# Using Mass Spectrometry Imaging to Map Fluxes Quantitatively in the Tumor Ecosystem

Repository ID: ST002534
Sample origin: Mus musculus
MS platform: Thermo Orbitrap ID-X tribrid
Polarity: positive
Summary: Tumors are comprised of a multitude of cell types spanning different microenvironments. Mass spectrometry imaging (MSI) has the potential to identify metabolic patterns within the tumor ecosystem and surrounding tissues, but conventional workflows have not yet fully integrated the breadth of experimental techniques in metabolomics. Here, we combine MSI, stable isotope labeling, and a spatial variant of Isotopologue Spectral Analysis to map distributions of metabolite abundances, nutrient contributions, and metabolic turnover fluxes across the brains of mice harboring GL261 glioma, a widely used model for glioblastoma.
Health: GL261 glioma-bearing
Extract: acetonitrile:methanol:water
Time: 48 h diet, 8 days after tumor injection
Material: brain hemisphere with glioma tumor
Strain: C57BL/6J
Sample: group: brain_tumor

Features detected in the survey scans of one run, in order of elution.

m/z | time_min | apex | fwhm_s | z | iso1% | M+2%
96.044 | 7.05 | 8.1e3 | 13 | - | - | -
168.065 | 7.05 | 6.9e3 | 15 | - | - | -
199.180 | 7.05 | 6.0e3 | 24 | - | - | -
268.104 | 7.08 | 5.2e4 | 7 | 1 | 8 | -
615.155 | 7.08 | 4.2e4 | 11 | 1 | 21 | -
706.066 | 7.08 | 2.8e4 | 7 | - | - | -
138.055 | 7.08 | 2.2e4 | 11 | - | - | -
137.044 | 7.08 | 1.3e4 | 15 | - | - | -
233.067 | 7.08 | 1.1e4 | 9 | - | - | -
114.091 | 7.08 | 1.0e4 | 13 | - | - | -
144.065 | 7.08 | 8.7e3 | 11 | - | - | -
118.086 | 7.08 | 8.6e3 | 9 | - | - | -
123.100 | 7.08 | 8.6e3 | 42 | - | - | -
217.082 | 7.08 | 6.8e3 | 7 | - | - | -
223.119 | 7.11 | 6.4e4 | 11 | 1 | 9 | -
490.074 | 7.11 | 6.2e4 | 9 | - | - | -
136.062 | 7.11 | 4.3e4 | 13 | 1 | 7 | -
241.126 | 7.11 | 4.2e4 | 7 | 1 | 12 | -
83.060 | 7.11 | 3.8e4 | 13 | - | - | -
81.044 | 7.11 | 2.8e4 | 22 | - | - | -
93.045 | 7.11 | 2.8e4 | 11 | - | - | -
224.103 | 7.11 | 2.2e4 | 11 | - | - | -
202.180 | 7.11 | 1.7e4 | 25 | - | - | -
145.134 | 7.11 | 1.0e4 | 18 | - | - | -
245.042 | 7.11 | 8.3e3 | 9 | - | - | -
514.837 | 7.11 | 7.0e3 | 13 | - | - | -
655.857 | 7.11 | 5.5e3 | 11 | - | - | -
151.061 | 7.11 | 5.4e3 | 121 | - | - | -
146.980 | 7.14 | 5.3e4 | 36 | - | - | -
459.903 | 7.14 | 5.1e4 | 13 | - | - | -
416.861 | 7.14 | 4.0e4 | 13 | - | - | -
336.894 | 7.14 | 3.9e4 | 20 | - | - | -
164.008 | 7.14 | 3.0e4 | 14 | - | - | -
502.945 | 7.14 | 2.2e4 | 13 | - | - | -
240.003 | 7.14 | 1.4e4 | 11 | - | - | -
308.085 | 7.14 | 1.4e4 | 25 | - | - | -
196.961 | 7.14 | 1.3e4 | 9 | - | - | -
116.011 | 7.14 | 9.0e3 | 9 | - | - | -
545.987 | 7.14 | 8.4e3 | 7 | - | - | -
172.071 | 7.14 | 7.1e3 | 13 | - | - | -
112.555 | 7.14 | 7.0e3 | 9 | - | - | -
118.065 | 7.14 | 5.0e3 | 24 | - | - | -
294.938 | 7.14 | 4.6e3 | 7 | - | - | -
157.074 | 7.14 | 4.0e3 | 7 | - | - | -
232.126 | 7.17 | 6.2e4 | 7 | - | - | -
88.111 | 7.17 | 3.7e4 | 24 | - | - | -
121.966 | 7.17 | 2.1e4 | 36 | - | - | -
710.075 | 7.17 | 2.1e4 | 11 | - | - | -
424.065 | 7.17 | 1.9e4 | 11 | - | - | -
337.980 | 7.17 | 1.4e4 | 11 | - | - | -
305.027 | 7.17 | 1.1e4 | 18 | - | - | -
123.964 | 7.17 | 9.5e3 | 25 | - | - | -
435.957 | 7.17 | 9.0e3 | 11 | - | - | -
478.999 | 7.17 | 8.6e3 | 7 | - | - | -
176.961 | 7.17 | 8.6e3 | 24 | - | - | -
381.022 | 7.17 | 8.5e3 | 11 | - | - | -
144.030 | 7.17 | 7.1e3 | 7 | - | - | -
576.976 | 7.17 | 6.4e3 | 9 | - | - | -
392.915 | 7.17 | 5.6e3 | 7 | - | - | -
365.207 | 7.17 | 3.4e3 | 15 | - | - | -
195.968 | 7.17 | 2.9e3 | 11 | - | - | -
247.129 | 7.20 | 7.4e4 | 9 | - | - | -
215.103 | 7.20 | 4.3e4 | 9 | - | - | -
384.150 | 7.20 | 1.5e4 | 13 | - | - | -
198.076 | 7.20 | 1.4e4 | 20 | - | - | -
526.014 | 7.20 | 1.2e4 | 9 | - | - | -
230.102 | 7.20 | 1.1e4 | 11 | - | - | -
282.118 | 7.20 | 1.1e4 | 15 | - | - | -
120.065 | 7.20 | 8.0e3 | 7 | - | - | -
107.008 | 7.20 | 7.6e3 | 9 | - | - | -
481.884 | 7.20 | 6.4e3 | 16 | - | - | -
788.955 | 7.20 | 6.4e3 | 9 | - | - | -
600.922 | 7.20 | 5.6e3 | 11 | - | - | -
745.912 | 7.20 | 5.5e3 | 11 | - | - | -
75.010 | 7.20 | 3.8e3 | 16 | - | - | -
102.127 | 7.23 | 3.9e4 | 7 | - | - | -
146.115 | 7.23 | 3.2e4 | 7 | - | - | -
855.066 | 7.23 | 1.3e4 | 9 | - | - | -
591.038 | 7.23 | 6.5e3 | 9 | - | - | -
261.985 | 7.23 | 6.3e3 | 14 | - | - | -
132.066 | 7.23 | 3.3e3 | 29 | - | - | -
80.024 | 7.23 | 3.2e3 | 11 | - | - | -
108.068 | 7.23 | 3.0e3 | 11 | - | - | -
335.074 | 7.26 | 5.1e4 | 11 | - | - | -
116.143 | 7.26 | 3.3e4 | 37 | - | - | -
450.019 | 7.26 | 2.8e4 | 13 | - | - | -
639.125 | 7.26 | 1.8e4 | 13 | 1 | 19 | -
465.078 | 7.26 | 1.2e4 | 14 | - | - | -
86.096 | 7.26 | 9.3e3 | 9 | - | - | -
599.835 | 7.26 | 7.3e3 | 13 | - | - | -
476.093 | 7.26 | 7.3e3 | 11 | - | - | -
248.088 | 7.26 | 6.3e3 | 11 | - | - | -
172.116 | 7.26 | 6.0e3 | 59 | - | - | -
438.842 | 7.26 | 5.6e3 | 13 | - | - | -
240.142 | 7.26 | 5.1e3 | 90 | - | - | -
325.056 | 7.26 | 3.9e3 | 18 | - | - | -
162.076 | 7.26 | 3.9e3 | 28 | - | - | -
620.019 | 7.26 | 3.2e3 | 11 | - | - | -
112.051 | 7.29 | 6.2e4 | 22 | - | - | -
379.936 | 7.29 | 3.5e4 | 20 | - | - | -
